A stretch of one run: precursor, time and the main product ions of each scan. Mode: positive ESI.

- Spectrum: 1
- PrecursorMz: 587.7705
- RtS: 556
m/z | Relative intensity
99.080 | 14.2
117.089 | 97.4
121.103 | 15.0
146.114 | 32.4
175.131 | 81.1
233.174 | 16.5
287.181 | 15.3
334.241 | 52.2
348.252 | 19.8
352.250 | 100.0
357.276 | 39.5
366.270 | 18.6
557.983 | 14.5
573.477 | 16.2
584.470 | 24.5
585.416 | 12.7
585.483 | 30.7
586.043 | 27.4
//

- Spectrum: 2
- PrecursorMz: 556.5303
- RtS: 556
m/z | Relative intensity
124.087 | 2.9
240.269 | 3.6
251.234 | 3.0
252.267 | 10.8
253.272 | 2.9
264.267 | 1.7
268.263 | 4.2
270.278 | 23.9
271.281 | 6.7
288.293 | 3.7
312.289 | 1.6
520.508 | 10.7
521.510 | 4.4
538.520 | 51.2
539.525 | 16.3
540.529 | 3.4
554.413 | 1.6
556.530 | 100.0
//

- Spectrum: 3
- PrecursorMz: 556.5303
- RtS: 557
m/z | Relative intensity
95.085 | 1.8
124.085 | 3.1
240.268 | 3.0
252.267 | 9.2
253.269 | 4.0
268.260 | 5.2
270.278 | 20.2
271.283 | 5.6
288.288 | 3.4
312.287 | 2.4
502.493 | 1.7
520.510 | 12.9
521.512 | 5.5
538.519 | 49.9
539.522 | 13.0
540.533 | 2.4
554.429 | 1.8
556.531 | 100.0
//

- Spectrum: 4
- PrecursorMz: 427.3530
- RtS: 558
m/z | Relative intensity
109.098 | 4.4
137.059 | 4.2
149.098 | 8.6
151.072 | 5.8
159.115 | 4.8
163.108 | 9.8
164.082 | 5.7
165.089 | 100.0
166.095 | 12.2
167.070 | 4.0
175.111 | 9.2
177.088 | 13.6
177.125 | 5.9
191.105 | 7.6
203.140 | 4.0
205.121 | 21.4
425.378 | 16.2
427.351 | 9.0
//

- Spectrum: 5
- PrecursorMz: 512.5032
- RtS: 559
m/z | Relative intensity
87.042 | 7.3
147.114 | 9.7
166.087 | 8.3
236.237 | 24.8
242.249 | 20.4
252.273 | 8.3
254.246 | 10.0
264.268 | 18.7
270.275 | 32.2
282.278 | 9.4
288.285 | 21.3
386.379 | 9.1
476.480 | 8.3
492.472 | 9.7
494.496 | 74.0
495.491 | 21.8
510.441 | 8.8
512.503 | 100.0
//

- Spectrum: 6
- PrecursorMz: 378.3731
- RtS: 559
m/z | Relative intensity
117.070 | 5.0
134.099 | 4.2
138.087 | 6.2
145.099 | 3.7
151.094 | 3.8
169.097 | 4.6
171.111 | 4.6
181.099 | 4.0
186.111 | 2.7
187.122 | 3.7
223.143 | 4.0
240.157 | 2.7
251.184 | 7.2
255.213 | 2.7
284.277 | 2.7
361.328 | 2.7
362.344 | 4.2
378.371 | 100.0
//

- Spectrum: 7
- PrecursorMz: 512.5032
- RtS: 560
m/z | Relative intensity
109.098 | 6.7
149.131 | 5.0
166.084 | 7.6
236.238 | 11.9
240.268 | 7.9
242.247 | 22.7
252.266 | 19.6
264.268 | 4.8
270.276 | 34.3
271.287 | 4.3
288.291 | 5.9
476.483 | 5.6
492.482 | 8.9
494.494 | 95.1
495.499 | 25.7
496.496 | 5.4
510.432 | 4.7
512.506 | 100.0
//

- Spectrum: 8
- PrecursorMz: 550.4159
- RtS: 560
m/z | Relative intensity
105.068 | 11.8
119.084 | 21.0
134.103 | 12.3
135.120 | 14.6
145.103 | 13.7
157.099 | 19.8
171.115 | 12.3
195.116 | 19.1
198.139 | 16.4
199.148 | 20.5
209.132 | 28.5
291.205 | 13.2
458.345 | 18.0
459.354 | 13.7
460.378 | 15.5
547.436 | 12.8
548.056 | 18.2
550.419 | 100.0
//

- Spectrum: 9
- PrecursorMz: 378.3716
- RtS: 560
m/z | Relative intensity
89.063 | 8.4
97.099 | 4.8
99.074 | 4.1
112.072 | 4.4
127.056 | 6.3
186.117 | 10.1
187.123 | 4.9
188.123 | 5.1
195.117 | 3.2
248.081 | 4.4
253.186 | 7.7
255.188 | 3.1
361.038 | 6.7
376.825 | 3.1
378.370 | 100.0
//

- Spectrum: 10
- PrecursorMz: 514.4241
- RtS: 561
m/z | Relative intensity
95.088 | 2.0
128.068 | 1.8
146.083 | 1.6
148.073 | 1.9
240.268 | 1.8
242.245 | 3.9
252.267 | 10.1
253.270 | 2.9
256.263 | 3.4
270.279 | 18.8
288.284 | 3.8
494.492 | 30.0
495.495 | 12.2
496.502 | 1.8
512.418 | 2.8
512.442 | 3.0
512.502 | 30.9
514.426 | 100.0
//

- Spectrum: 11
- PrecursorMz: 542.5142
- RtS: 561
m/z | Relative intensity
81.069 | 4.5
95.083 | 3.5
97.099 | 2.6
240.268 | 11.0
252.268 | 31.6
253.269 | 6.8
270.279 | 32.8
271.280 | 5.7
272.255 | 12.8
288.291 | 2.5
506.491 | 8.2
507.496 | 2.6
524.504 | 94.1
525.506 | 31.4
526.511 | 6.5
539.462 | 8.6
540.456 | 6.9
542.514 | 100.0
//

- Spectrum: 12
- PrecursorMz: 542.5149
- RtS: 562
m/z | Relative intensity
95.084 | 2.7
240.269 | 9.3
241.269 | 3.9
252.268 | 38.4
253.271 | 7.5
254.246 | 4.2
270.277 | 42.6
271.280 | 8.7
272.258 | 10.5
288.287 | 2.2
506.488 | 8.6
507.501 | 3.4
524.504 | 100.0
525.508 | 40.6
526.511 | 8.9
539.459 | 4.0
540.445 | 3.0
542.514 | 94.3
//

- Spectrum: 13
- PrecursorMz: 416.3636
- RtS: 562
m/z | Relative intensity
95.085 | 1.8
119.084 | 2.9
122.077 | 2.2
123.079 | 2.6
141.900 | 1.8
149.134 | 2.4
150.068 | 14.8
151.073 | 63.6
152.076 | 8.2
191.107 | 14.9
192.109 | 3.9
205.122 | 4.1
215.135 | 2.6
219.134 | 1.8
284.863 | 2.4
414.367 | 8.6
414.407 | 2.6
416.365 | 100.0
//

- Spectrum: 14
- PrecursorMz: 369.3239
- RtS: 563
m/z | Relative intensity
118.089 | 2.5
135.084 | 1.6
137.096 | 2.0
158.091 | 2.6
171.083 | 1.8
186.114 | 6.0
187.123 | 23.7
188.123 | 5.2
199.123 | 3.0
203.189 | 2.3
211.123 | 2.1
213.139 | 4.8
282.312 | 2.1
312.283 | 2.2
326.318 | 1.9
366.984 | 2.6
367.349 | 5.0
369.326 | 100.0
//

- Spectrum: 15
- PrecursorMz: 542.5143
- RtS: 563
m/z | Relative intensity
95.084 | 2.5
109.100 | 1.4
240.267 | 6.5
252.267 | 23.5
253.269 | 4.2
254.247 | 1.4
270.278 | 32.9
271.283 | 6.1
272.257 | 10.4
288.284 | 2.5
506.494 | 8.4
507.494 | 2.9
524.503 | 90.2
525.505 | 27.5
526.513 | 6.2
539.456 | 2.9
540.461 | 2.3
542.514 | 100.0
//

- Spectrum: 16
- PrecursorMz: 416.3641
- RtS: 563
m/z | Relative intensity
105.065 | 1.2
119.083 | 1.4
122.074 | 2.0
123.080 | 2.2
149.095 | 1.5
150.067 | 18.3
151.074 | 94.3
152.080 | 10.1
163.073 | 1.5
163.112 | 1.6
164.081 | 1.3
165.090 | 1.6
177.087 | 2.9
178.095 | 1.7
191.106 | 18.6
205.121 | 3.0
414.375 | 1.5
416.364 | 100.0
//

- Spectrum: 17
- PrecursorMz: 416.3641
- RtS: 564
m/z | Relative intensity
122.071 | 0.9
123.078 | 2.1
135.078 | 1.0
137.060 | 0.9
150.066 | 8.6
151.074 | 48.6
152.079 | 6.8
153.082 | 1.1
162.067 | 1.1
163.073 | 0.9
164.081 | 1.8
165.089 | 0.9
177.089 | 3.3
191.106 | 12.1
192.108 | 1.8
205.120 | 3.7
414.375 | 1.3
416.364 | 100.0
//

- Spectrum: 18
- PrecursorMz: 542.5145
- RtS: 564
m/z | Relative intensity
95.084 | 4.7
97.100 | 2.9
109.100 | 3.0
240.268 | 8.8
252.268 | 33.6
253.270 | 5.8
270.278 | 37.1
271.284 | 4.7
272.256 | 12.4
288.291 | 2.5
506.492 | 9.3
507.493 | 3.6
524.503 | 100.0
525.508 | 38.1
526.509 | 8.5
539.464 | 3.1
540.447 | 3.6
542.514 | 99.6
//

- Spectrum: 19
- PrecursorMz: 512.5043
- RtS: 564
m/z | Relative intensity
123.111 | 5.1
128.068 | 6.4
143.006 | 5.0
240.266 | 9.3
242.246 | 17.6
252.265 | 37.3
254.244 | 5.2
256.260 | 12.3
270.276 | 26.0
271.287 | 8.5
283.181 | 5.5
288.286 | 6.5
289.283 | 5.6
492.492 | 7.9
494.494 | 83.0
495.492 | 44.8
496.417 | 5.3
512.504 | 100.0
//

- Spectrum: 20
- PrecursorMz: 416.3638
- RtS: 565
m/z | Relative intensity
122.072 | 1.9
123.079 | 2.9
135.079 | 2.0
150.067 | 10.4
151.074 | 62.7
152.078 | 6.7
163.074 | 1.2
163.110 | 0.9
164.083 | 1.7
165.091 | 1.2
177.089 | 4.3
178.094 | 1.3
191.106 | 15.5
192.107 | 1.1
205.120 | 3.5
219.139 | 0.8
414.373 | 1.0
416.365 | 100.0
//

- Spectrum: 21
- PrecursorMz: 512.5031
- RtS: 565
m/z | Relative intensity
81.068 | 4.6
97.104 | 4.8
128.068 | 6.1
203.179 | 5.0
242.245 | 34.0
252.266 | 36.1
253.280 | 4.2
256.264 | 10.5
270.280 | 39.0
271.283 | 10.4
284.293 | 4.3
288.296 | 17.7
492.479 | 6.2
494.493 | 100.0
495.498 | 41.2
496.492 | 6.1
510.428 | 5.3
512.503 | 81.2
//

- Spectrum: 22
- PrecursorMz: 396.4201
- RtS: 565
m/z | Relative intensity
97.066 | 7.3
107.081 | 2.6
111.117 | 2.8
142.070 | 3.2
144.138 | 4.1
149.131 | 2.4
161.091 | 3.2
195.168 | 3.7
227.198 | 5.4
271.118 | 4.4
273.215 | 2.5
273.252 | 4.1
280.862 | 4.0
305.037 | 2.6
339.218 | 2.7
394.205 | 2.8
396.421 | 100.0
//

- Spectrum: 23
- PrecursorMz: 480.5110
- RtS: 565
m/z | Relative intensity
87.042 | 11.4
98.986 | 15.3
100.988 | 18.7
137.052 | 6.1
145.078 | 6.3
161.096 | 6.1
191.077 | 6.7
195.110 | 6.1
201.166 | 5.7
213.113 | 5.3
215.918 | 7.7
218.127 | 5.1
256.261 | 7.3
313.318 | 5.3
432.355 | 7.3
436.363 | 5.1
464.376 | 6.3
480.515 | 100.0
//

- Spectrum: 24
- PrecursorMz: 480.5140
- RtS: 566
m/z | Relative intensity
85.097 | 3.6
89.056 | 3.6
98.984 | 8.5
100.972 | 3.4
161.126 | 3.1
192.074 | 5.0
206.115 | 3.1
235.116 | 3.4
269.224 | 3.9
282.843 | 3.1
321.034 | 3.1
432.348 | 4.9
464.373 | 5.2
465.130 | 3.6
465.396 | 4.5
478.404 | 6.1
478.436 | 11.4
480.514 | 100.0
//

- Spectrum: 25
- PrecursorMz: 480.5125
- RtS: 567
m/z | Relative intensity
85.028 | 2.9
98.986 | 13.8
164.070 | 2.3
177.163 | 2.3
201.169 | 3.5
206.118 | 2.7
228.197 | 2.4
228.225 | 3.1
242.253 | 2.5
256.255 | 2.7
275.268 | 3.0
285.206 | 2.9
432.295 | 3.1
432.351 | 4.4
435.362 | 2.7
464.394 | 7.0
466.386 | 4.7
480.514 | 100.0
//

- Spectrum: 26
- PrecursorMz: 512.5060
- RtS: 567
m/z | Relative intensity
95.083 | 7.1
130.085 | 7.0
240.266 | 5.8
242.246 | 26.2
243.250 | 7.0
252.264 | 14.3
253.274 | 6.7
256.264 | 11.8
270.276 | 51.6
271.281 | 6.5
288.297 | 10.0
476.487 | 10.3
494.433 | 6.3
494.494 | 100.0
495.498 | 31.7
496.492 | 6.5
510.426 | 8.1
512.504 | 81.5
//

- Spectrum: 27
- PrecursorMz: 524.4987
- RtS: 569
m/z | Relative intensity
87.055 | 5.6
122.105 | 4.2
123.117 | 4.2
188.905 | 4.2
192.182 | 4.6
211.209 | 6.2
250.255 | 6.3
252.265 | 8.7
264.268 | 100.0
265.273 | 16.5
282.279 | 9.0
488.484 | 4.6
506.491 | 46.3
507.494 | 14.6
508.502 | 6.5
521.414 | 7.5
522.327 | 4.2
522.427 | 6.9
//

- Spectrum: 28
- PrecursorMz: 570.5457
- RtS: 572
m/z | Relative intensity
95.085 | 3.6
254.290 | 2.1
266.285 | 16.1
267.289 | 2.4
268.262 | 3.5
284.292 | 17.9
285.296 | 3.2
286.276 | 3.2
302.306 | 5.4
326.299 | 4.3
534.524 | 8.1
535.532 | 4.1
552.535 | 46.3
553.537 | 22.7
554.535 | 5.0
568.439 | 2.5
568.470 | 2.9
570.545 | 100.0
//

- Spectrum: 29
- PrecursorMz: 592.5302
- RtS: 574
m/z | Relative intensity
101.059 | 7.8
115.073 | 8.3
149.129 | 11.5
189.083 | 8.1
196.087 | 7.8
199.135 | 8.5
309.327 | 12.0
310.311 | 15.1
327.338 | 12.7
535.252 | 13.9
574.436 | 9.5
589.356 | 28.8
589.402 | 14.6
589.455 | 12.2
590.481 | 11.0
590.513 | 12.9
590.554 | 9.3
592.527 | 100.0
//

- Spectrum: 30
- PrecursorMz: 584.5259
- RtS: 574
m/z | Relative intensity
109.102 | 14.5
139.111 | 9.6
247.240 | 13.4
252.268 | 33.2
253.270 | 10.9
265.250 | 63.9
266.257 | 8.7
270.278 | 14.1
272.263 | 10.7
283.262 | 90.7
284.265 | 15.8
506.494 | 23.6
524.501 | 100.0
525.509 | 48.8
526.510 | 8.6
566.517 | 27.2
567.518 | 16.7
584.528 | 77.9
//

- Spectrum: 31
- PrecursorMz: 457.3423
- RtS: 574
m/z | Relative intensity
85.027 | 6.3
112.074 | 10.3
121.102 | 5.8
153.002 | 5.5
166.093 | 6.1
173.098 | 9.8
194.126 | 7.7
247.134 | 7.4
275.264 | 8.7
289.146 | 5.5
301.200 | 5.5
412.396 | 5.0
427.366 | 7.1
438.381 | 6.1
441.326 | 6.1
455.326 | 5.8
455.364 | 5.5
457.342 | 100.0
//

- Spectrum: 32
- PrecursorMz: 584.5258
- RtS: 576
m/z | Relative intensity
121.102 | 6.8
163.142 | 6.9
252.268 | 46.7
253.269 | 7.1
265.252 | 24.3
270.277 | 20.3
272.257 | 10.1
283.261 | 45.5
284.265 | 9.5
476.489 | 6.8
506.496 | 23.0
524.503 | 100.0
525.510 | 41.4
566.514 | 45.6
567.523 | 9.1
568.516 | 6.8
582.551 | 7.3
584.525 | 59.0
//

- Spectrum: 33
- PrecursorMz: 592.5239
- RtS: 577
m/z | Relative intensity
125.096 | 4.4
146.092 | 4.4
186.131 | 6.3
247.245 | 7.4
265.253 | 5.8
299.227 | 4.8
310.311 | 5.3
311.293 | 13.5
312.295 | 5.0
569.889 | 4.6
574.399 | 4.9
577.467 | 5.2
589.346 | 8.6
589.452 | 9.5
589.510 | 9.8
589.560 | 4.4
590.480 | 8.0
592.527 | 100.0
//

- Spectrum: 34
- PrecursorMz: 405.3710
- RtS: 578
m/z | Relative intensity
89.059 | 7.3
95.080 | 10.4
109.100 | 5.5
111.114 | 6.2
113.094 | 10.2
123.111 | 5.9
153.090 | 7.6
169.108 | 8.1
196.967 | 5.7
215.170 | 6.6
220.205 | 5.5
230.029 | 5.9
293.228 | 6.4
361.352 | 10.0
369.352 | 15.6
379.234 | 5.0
402.260 | 6.4
405.373 | 100.0
//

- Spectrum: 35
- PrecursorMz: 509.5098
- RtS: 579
m/z | Relative intensity
123.117 | 8.6
176.960 | 17.5
206.099 | 9.5
253.137 | 12.9
253.262 | 22.1
254.246 | 100.0
255.245 | 18.7
282.277 | 70.4
283.183 | 9.2
283.277 | 27.0
299.305 | 27.3
310.317 | 20.1
312.207 | 9.8
491.418 | 8.9
495.504 | 10.1
507.319 | 15.5
507.426 | 16.7
509.513 | 43.1
//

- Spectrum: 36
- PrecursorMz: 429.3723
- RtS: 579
m/z | Relative intensity
95.085 | 2.5
137.096 | 3.3
149.094 | 3.4
163.111 | 8.5
164.082 | 5.3
165.090 | 68.5
166.094 | 8.0
175.110 | 3.2
177.089 | 5.5
191.105 | 5.2
201.127 | 2.6
205.121 | 9.4
219.139 | 3.9
369.353 | 3.0
373.310 | 2.3
411.362 | 2.9
427.298 | 5.0
429.372 | 100.0
//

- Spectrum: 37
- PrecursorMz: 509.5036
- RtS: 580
m/z | Relative intensity
75.102 | 8.1
89.057 | 13.1
109.099 | 7.5
222.111 | 10.0
225.151 | 7.5
229.167 | 7.5
239.036 | 10.3
253.229 | 7.8
253.268 | 8.6
254.246 | 95.6
271.269 | 8.3
272.285 | 10.6
281.291 | 10.3
282.275 | 100.0
283.281 | 41.1
299.308 | 30.6
507.260 | 8.1
509.507 | 50.8
//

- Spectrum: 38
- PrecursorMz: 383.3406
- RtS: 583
m/z | Relative intensity
95.083 | 2.0
119.087 | 2.0
173.109 | 3.1
187.123 | 43.6
188.124 | 8.4
200.132 | 4.9
201.123 | 1.8
203.131 | 2.2
211.121 | 5.1
213.138 | 3.9
257.138 | 1.9
323.144 | 2.1
338.333 | 2.6
368.320 | 3.7
368.447 | 2.7
381.246 | 2.3
381.325 | 12.0
383.341 | 100.0
//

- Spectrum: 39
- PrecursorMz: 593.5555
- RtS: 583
m/z | Relative intensity
85.102 | 19.2
115.072 | 9.0
129.088 | 9.6
156.130 | 9.8
157.120 | 10.1
168.141 | 8.5
177.166 | 12.5
247.240 | 23.1
265.254 | 13.6
266.250 | 8.8
310.311 | 18.1
311.295 | 100.0
312.295 | 43.1
590.396 | 10.4
590.448 | 14.6
590.478 | 21.0
590.525 | 11.2
591.483 | 22.9
//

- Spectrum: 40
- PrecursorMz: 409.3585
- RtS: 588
m/z | Relative intensity
81.069 | 5.1
109.063 | 7.6
109.103 | 7.4
149.116 | 6.2
155.088 | 5.1
186.111 | 15.0
187.123 | 14.8
189.159 | 9.9
199.125 | 13.6
200.129 | 6.7
223.978 | 8.3
283.229 | 6.7
301.086 | 5.8
361.306 | 5.3
394.250 | 6.9
407.195 | 7.6
407.403 | 11.1
409.357 | 100.0
//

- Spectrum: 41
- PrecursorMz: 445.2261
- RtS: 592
m/z | Relative intensity
167.148 | 21.9
341.197 | 38.5
343.143 | 31.2
384.380 | 39.6
399.224 | 18.8
400.236 | 21.9
417.368 | 20.8
442.438 | 20.8
443.301 | 100.0
443.325 | 85.4
//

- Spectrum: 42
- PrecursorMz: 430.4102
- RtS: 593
m/z | Relative intensity
112.119 | 25.4
135.121 | 19.6
136.119 | 18.8
137.093 | 20.3
139.073 | 20.3
148.118 | 23.2
165.089 | 100.0
189.164 | 18.1
196.173 | 17.4
205.127 | 25.4
233.152 | 19.6
278.290 | 27.5
397.377 | 23.9
413.378 | 24.6
427.202 | 23.9
428.307 | 84.8
428.392 | 23.9
428.850 | 21.0
//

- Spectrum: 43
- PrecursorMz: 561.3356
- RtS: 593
m/z | Relative intensity
124.084 | 8.7
135.119 | 12.0
189.160 | 10.0
252.274 | 8.7
279.237 | 15.8
280.234 | 9.1
282.279 | 34.4
299.311 | 12.0
310.314 | 40.2
327.329 | 21.2
460.300 | 10.0
515.308 | 15.4
532.396 | 9.5
545.506 | 13.7
546.536 | 10.8
559.264 | 10.8
559.384 | 100.0
559.479 | 14.5
//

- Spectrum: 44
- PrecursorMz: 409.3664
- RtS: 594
m/z | Relative intensity
95.088 | 60.6
97.065 | 100.0
147.096 | 36.4
159.116 | 40.9
174.110 | 37.9
177.172 | 92.4
187.121 | 77.3
189.156 | 33.3
210.116 | 36.4
212.123 | 37.9
213.137 | 36.4
229.186 | 34.9
283.215 | 36.4
296.745 | 33.3
395.365 | 40.9
407.170 | 48.5
407.332 | 33.3
407.401 | 50.0
//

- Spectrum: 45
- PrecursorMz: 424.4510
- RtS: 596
m/z | Relative intensity
85.101 | 6.4
95.082 | 11.3
109.097 | 8.6
121.102 | 9.1
167.102 | 9.1
177.090 | 5.5
189.169 | 5.8
200.201 | 13.3
216.180 | 5.2
239.149 | 9.4
257.262 | 9.4
284.288 | 4.4
379.296 | 4.4
405.341 | 4.4
409.380 | 5.0
422.370 | 24.6
424.451 | 100.0
//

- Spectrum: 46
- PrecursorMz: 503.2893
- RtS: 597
m/z | Relative intensity
123.117 | 5.0
193.113 | 8.4
205.149 | 4.0
221.146 | 4.0
227.175 | 4.4
231.210 | 4.8
286.274 | 5.0
290.277 | 3.6
343.157 | 4.6
456.418 | 8.6
457.277 | 14.4
470.431 | 4.4
472.330 | 4.0
500.460 | 3.8
500.488 | 8.6
501.335 | 12.5
501.376 | 8.6
503.282 | 100.0
//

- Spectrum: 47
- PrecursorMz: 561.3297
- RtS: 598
m/z | Relative intensity
93.070 | 6.7
124.086 | 17.8
125.071 | 7.3
199.778 | 6.7
200.151 | 6.2
280.232 | 5.8
299.312 | 10.0
309.814 | 6.7
327.344 | 6.0
336.278 | 6.7
457.279 | 7.6
458.870 | 7.8
477.420 | 6.2
503.362 | 8.0
515.315 | 8.0
559.378 | 100.0
559.485 | 8.7
559.537 | 9.1
//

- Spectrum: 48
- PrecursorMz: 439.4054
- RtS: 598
m/z | Relative intensity
80.973 | 6.8
98.982 | 33.4
146.103 | 5.1
172.108 | 4.7
177.161 | 7.9
203.122 | 12.9
242.188 | 7.7
285.232 | 4.4
297.244 | 7.0
322.248 | 7.5
323.284 | 5.8
353.285 | 6.3
379.309 | 4.2
399.378 | 7.5
436.392 | 37.8
437.234 | 54.4
437.398 | 45.1
439.401 | 100.0
//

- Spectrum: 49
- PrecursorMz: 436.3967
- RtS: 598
m/z | Relative intensity
80.973 | 2.6
98.983 | 100.0
100.988 | 1.4
116.995 | 2.5
159.114 | 1.1
198.128 | 1.2
214.159 | 1.5
219.144 | 1.1
247.134 | 1.4
267.130 | 2.0
267.171 | 7.7
282.222 | 1.2
294.129 | 1.3
294.169 | 1.5
338.231 | 1.2
338.274 | 1.3
434.386 | 1.2
436.395 | 31.9
//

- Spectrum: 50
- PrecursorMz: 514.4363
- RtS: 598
m/z | Relative intensity
95.087 | 63.3
103.037 | 73.5
124.110 | 57.1
163.142 | 69.4
256.268 | 63.3
272.149 | 61.2
272.277 | 61.2
276.213 | 65.3
439.226 | 63.3
448.391 | 69.4
469.320 | 71.4
470.420 | 49.0
475.019 | 49.0
493.549 | 49.0
496.410 | 63.3
497.422 | 100.0
512.401 | 51.0
512.444 | 59.2
//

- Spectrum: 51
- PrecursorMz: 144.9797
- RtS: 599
m/z | Relative intensity
121.965 | 100.0
123.965 | 7.6
131.960 | 31.5
144.978 | 33.7
//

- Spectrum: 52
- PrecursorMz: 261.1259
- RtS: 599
m/z | Relative intensity
90.977 | 100.0
161.095 | 78.8
175.065 | 60.6
204.134 | 60.6
231.030 | 72.7
259.290 | 51.5
//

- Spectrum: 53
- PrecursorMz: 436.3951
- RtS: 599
m/z | Relative intensity
79.060 | 3.7
80.970 | 1.8
98.951 | 2.6
98.982 | 100.0
100.858 | 1.7
100.990 | 1.8
116.996 | 11.5
136.110 | 1.6
173.020 | 1.9
227.181 | 2.7
267.173 | 5.6
308.196 | 2.2
308.237 | 4.7
356.249 | 3.3
377.172 | 1.8
379.218 | 2.1
434.368 | 1.6
436.394 | 53.9
//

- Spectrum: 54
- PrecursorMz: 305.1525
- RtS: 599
m/z | Relative intensity
80.045 | 7.7
148.826 | 8.6
174.121 | 10.2
221.119 | 9.9
260.129 | 5.2
286.196 | 6.2
303.129 | 10.5
303.240 | 8.6
305.156 | 100.0
//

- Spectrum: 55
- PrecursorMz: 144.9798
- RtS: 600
m/z | Relative intensity
103.955 | 3.3
121.965 | 100.0
122.966 | 5.1
123.953 | 3.4
131.957 | 23.0
144.980 | 36.2
//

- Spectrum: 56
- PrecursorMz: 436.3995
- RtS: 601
m/z | Relative intensity
87.043 | 2.3
98.983 | 100.0
111.115 | 2.0
116.965 | 2.3
116.996 | 4.2
133.084 | 2.5
151.121 | 2.9
159.120 | 1.6
210.992 | 1.6
253.063 | 1.7
267.169 | 7.6
268.170 | 1.8
282.223 | 3.7
287.165 | 1.8
304.136 | 1.7
320.164 | 2.0
377.236 | 1.9
434.273 | 1.8
//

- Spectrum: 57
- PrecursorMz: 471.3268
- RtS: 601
m/z | Relative intensity
86.097 | 5.9
115.964 | 5.4
145.103 | 5.6
176.104 | 5.2
195.126 | 4.9
202.101 | 5.6
217.194 | 4.0
255.203 | 6.1
293.133 | 7.7
303.146 | 5.2
355.224 | 4.0
430.392 | 8.5
451.327 | 4.7
468.263 | 4.0
468.348 | 6.1
469.228 | 4.0
469.397 | 6.6
471.329 | 100.0
//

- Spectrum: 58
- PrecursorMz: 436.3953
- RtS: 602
m/z | Relative intensity
80.972 | 4.8
85.101 | 1.6
98.958 | 3.1
98.983 | 100.0
99.987 | 2.5
117.092 | 1.7
163.115 | 1.6
201.131 | 1.9
203.168 | 1.7
238.155 | 1.4
253.119 | 1.3
257.285 | 1.5
280.202 | 1.8
296.233 | 1.6
312.249 | 1.9
377.227 | 1.6
379.247 | 1.5
436.393 | 47.7
//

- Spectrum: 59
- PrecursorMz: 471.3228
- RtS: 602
m/z | Relative intensity
86.097 | 4.8
95.081 | 5.2
159.110 | 6.0
203.101 | 3.7
429.272 | 3.5
436.339 | 5.6
455.128 | 4.3
457.341 | 4.1
458.205 | 3.9
469.202 | 8.6
469.336 | 10.2
471.329 | 100.0
//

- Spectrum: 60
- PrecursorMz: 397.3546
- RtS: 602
m/z | Relative intensity
119.918 | 4.5
146.091 | 4.0
168.174 | 2.4
172.099 | 3.9
174.108 | 4.3
186.109 | 3.1
187.122 | 28.6
188.127 | 10.0
193.160 | 2.9
199.121 | 7.6
200.130 | 7.1
201.142 | 3.2
253.200 | 4.0
353.234 | 3.0
382.310 | 3.2
395.141 | 2.8
395.350 | 9.9
397.358 | 100.0
//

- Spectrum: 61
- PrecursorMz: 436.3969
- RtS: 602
m/z | Relative intensity
98.983 | 100.0
112.075 | 2.4
113.125 | 2.3
116.991 | 9.9
123.118 | 1.8
177.150 | 1.7
181.155 | 1.8
185.117 | 2.3
192.159 | 2.2
221.231 | 3.1
258.220 | 2.7
267.165 | 3.0
282.210 | 1.8
308.226 | 3.7
373.005 | 1.9
433.365 | 1.9
434.376 | 3.9
436.394 | 50.4
//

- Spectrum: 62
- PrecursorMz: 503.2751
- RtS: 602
m/z | Relative intensity
88.043 | 8.0
161.126 | 5.5
175.151 | 4.1
227.199 | 6.6
311.314 | 7.6
361.085 | 4.9
385.277 | 5.3
399.160 | 4.5
399.239 | 12.1
457.275 | 28.9
458.273 | 7.8
500.373 | 5.5
500.506 | 7.0
501.114 | 8.2
501.347 | 17.6
501.400 | 4.5
501.496 | 5.1
503.280 | 100.0
//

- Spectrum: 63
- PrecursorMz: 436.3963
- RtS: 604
m/z | Relative intensity
80.970 | 1.8
85.098 | 2.2
98.983 | 100.0
116.993 | 2.2
174.035 | 2.8
177.136 | 1.6
214.157 | 2.0
257.224 | 2.9
267.174 | 3.4
267.967 | 2.4
282.213 | 1.6
283.230 | 1.7
308.239 | 4.7
322.255 | 1.7
378.315 | 1.5
434.285 | 1.5
434.875 | 2.8
436.391 | 64.3
//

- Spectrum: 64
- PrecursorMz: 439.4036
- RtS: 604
m/z | Relative intensity
98.983 | 22.3
168.160 | 7.2
171.118 | 7.0
187.110 | 7.2
191.153 | 5.6
195.065 | 6.0
196.993 | 9.3
232.194 | 5.8
308.237 | 10.2
327.273 | 5.8
351.282 | 6.0
379.214 | 23.0
436.390 | 42.7
437.104 | 6.3
437.237 | 57.3
437.293 | 6.3
437.394 | 47.8
439.408 | 100.0
//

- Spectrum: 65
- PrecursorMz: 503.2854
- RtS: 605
m/z | Relative intensity
116.069 | 4.5
118.081 | 5.3
132.102 | 8.7
139.076 | 4.0
153.165 | 4.4
211.148 | 4.7
227.196 | 5.1
266.155 | 4.0
360.343 | 4.5
397.155 | 4.4
399.231 | 3.6
452.217 | 4.9
456.423 | 3.3
459.310 | 3.3
500.489 | 10.2
501.317 | 5.5
501.432 | 4.7
503.282 | 100.0
//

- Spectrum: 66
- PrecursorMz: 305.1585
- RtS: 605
m/z | Relative intensity
80.049 | 7.0
275.144 | 7.7
303.156 | 6.6
305.155 | 100.0
//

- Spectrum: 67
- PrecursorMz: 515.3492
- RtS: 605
m/z | Relative intensity
130.086 | 47.2
163.128 | 52.8
166.094 | 37.7
174.134 | 41.5
226.213 | 43.4
256.264 | 100.0
279.003 | 56.6
439.328 | 39.6
445.390 | 60.4
447.235 | 41.5
466.204 | 71.7
469.310 | 94.4
500.448 | 45.3
501.319 | 62.3
512.377 | 71.7
512.443 | 71.7
513.328 | 68.0
513.436 | 47.2
//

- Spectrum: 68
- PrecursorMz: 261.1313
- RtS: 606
m/z | Relative intensity
119.083 | 4.9
175.062 | 5.2
261.131 | 100.0
//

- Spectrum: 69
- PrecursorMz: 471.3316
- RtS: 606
m/z | Relative intensity
84.078 | 9.2
86.093 | 8.9
121.096 | 5.7
230.218 | 5.4
230.244 | 8.5
249.818 | 7.9
283.182 | 6.6
307.205 | 8.5
353.156 | 7.0
356.159 | 7.6
443.473 | 11.1
468.427 | 9.5
468.477 | 18.4
469.293 | 13.3
469.325 | 8.5
469.358 | 15.2
469.464 | 7.0
471.325 | 100.0
//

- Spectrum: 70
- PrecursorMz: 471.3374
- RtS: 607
m/z | Relative intensity
84.077 | 53.2
185.190 | 51.0
194.123 | 100.0
212.235 | 48.9
217.188 | 36.2
230.251 | 91.5
251.046 | 72.3
270.233 | 42.5
282.140 | 46.8
408.223 | 51.0
451.322 | 44.7
468.368 | 76.5
468.482 | 59.6
468.536 | 55.3
469.327 | 42.5
469.439 | 48.9
469.708 | 44.7
//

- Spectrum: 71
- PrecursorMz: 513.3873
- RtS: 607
m/z | Relative intensity
88.072 | 63.9
89.060 | 51.1
121.099 | 70.2
128.067 | 100.0
130.089 | 63.9
147.038 | 97.9
205.109 | 51.1
227.203 | 68.1
256.262 | 48.9
416.452 | 55.3
465.366 | 51.1
466.396 | 51.1
469.340 | 59.6
471.329 | 59.6
510.431 | 51.1
511.306 | 57.4
511.383 | 61.7
513.387 | 76.6
//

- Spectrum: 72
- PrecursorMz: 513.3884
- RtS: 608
m/z | Relative intensity
102.058 | 41.0
194.116 | 34.4
220.134 | 36.1
223.936 | 39.4
256.277 | 62.3
257.102 | 52.4
283.175 | 36.1
446.969 | 45.9
451.449 | 41.0
467.350 | 41.0
469.316 | 52.4
475.309 | 42.6
492.414 | 100.0
500.424 | 41.0
510.361 | 37.7
510.421 | 65.6
511.275 | 49.2
511.428 | 45.9
//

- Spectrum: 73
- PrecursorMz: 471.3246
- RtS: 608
m/z | Relative intensity
86.093 | 12.1
114.096 | 5.8
163.144 | 8.5
173.096 | 7.1
187.038 | 4.9
203.029 | 9.6
230.246 | 6.0
352.247 | 6.3
353.158 | 10.1
426.483 | 7.7
427.268 | 7.7
437.001 | 9.3
466.821 | 5.8
468.464 | 6.0
469.320 | 7.4
469.352 | 10.1
469.402 | 5.5
471.331 | 100.0
//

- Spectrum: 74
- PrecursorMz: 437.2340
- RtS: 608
m/z | Relative intensity
98.983 | 100.0
109.095 | 1.5
116.994 | 2.8
162.137 | 1.5
195.176 | 2.1
203.122 | 1.7
215.145 | 2.2
231.954 | 1.5
261.139 | 2.6
267.168 | 2.5
282.229 | 2.2
283.220 | 1.8
309.242 | 2.0
337.269 | 1.6
379.235 | 1.9
417.276 | 1.9
435.726 | 2.0
437.234 | 21.5
//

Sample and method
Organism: Homo sapiens
Acquired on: maXis
Study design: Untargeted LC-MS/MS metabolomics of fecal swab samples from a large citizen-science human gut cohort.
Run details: clinical group: healthy; extract: 90% ethanol, resuspended in 50% methanol; material: feces
Study: AmericanGut3K dataset
Tags: Fecal
